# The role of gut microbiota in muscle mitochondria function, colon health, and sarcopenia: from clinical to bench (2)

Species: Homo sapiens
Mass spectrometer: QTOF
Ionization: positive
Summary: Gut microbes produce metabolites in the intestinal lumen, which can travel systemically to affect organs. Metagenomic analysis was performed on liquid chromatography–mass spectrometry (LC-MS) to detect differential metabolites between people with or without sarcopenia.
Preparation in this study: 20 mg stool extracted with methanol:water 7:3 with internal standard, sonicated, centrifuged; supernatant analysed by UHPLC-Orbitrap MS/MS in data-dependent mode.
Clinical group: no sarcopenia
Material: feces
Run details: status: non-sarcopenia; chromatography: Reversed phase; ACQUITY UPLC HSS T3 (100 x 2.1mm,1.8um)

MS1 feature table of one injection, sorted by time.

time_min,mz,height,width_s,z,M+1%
4.07,493.239,5.4e2,2,-,-
4.07,392.199,5.3e2,5,-,-
4.07,134.060,5.2e2,4,-,-
4.07,307.108,4.4e2,3,-,-
4.07,292.119,3.1e2,3,-,-
4.07,309.127,2.5e2,8,-,-
4.08,176.070,9.2e2,3,-,-
4.08,291.113,9.1e2,4,-,-
4.08,333.123,7.2e2,3,-,-
4.08,118.066,4.3e2,4,-,-
4.08,285.054,4.1e2,3,-,-
4.08,162.054,4.0e2,2,-,-
4.08,158.060,4.0e2,2,-,-
4.08,250.045,3.8e2,2,-,-
4.08,367.126,3.2e2,2,-,-
4.09,349.117,9.1e2,4,-,-
4.09,275.118,6.9e2,4,-,-
4.09,198.022,3.3e2,2,-,-
4.09,321.125,2.8e2,2,-,-
4.09,263.125,4.7e2,22,-,-
4.10,169.123,3.5e2,6,-,-
4.12,109.101,6.3e2,5,-,-
4.12,339.179,5.2e2,24,-,-
4.12,246.065,5.0e2,2,-,-
4.12,314.195,4.3e2,15,-,-
4.12,239.089,3.8e2,8,-,-
4.13,295.152,9.4e2,39,-,-
4.13,325.093,4.1e2,2,-,-
4.13,285.131,3.3e2,4,-,-
4.15,102.969,3.6e2,49,-,-
4.15,195.101,2.6e2,5,-,-
4.16,157.974,3.7e2,8,-,-
4.16,163.112,3.4e2,7,-,-
4.17,213.149,4.3e2,18,-,-
4.17,69.994,2.8e2,6,-,-
4.18,229.143,3.8e2,22,-,-
4.18,217.106,3.3e2,6,-,-
4.18,288.181,3.1e2,6,-,-
4.19,130.159,4.0e2,41,-,-
4.19,121.102,3.5e2,6,-,-
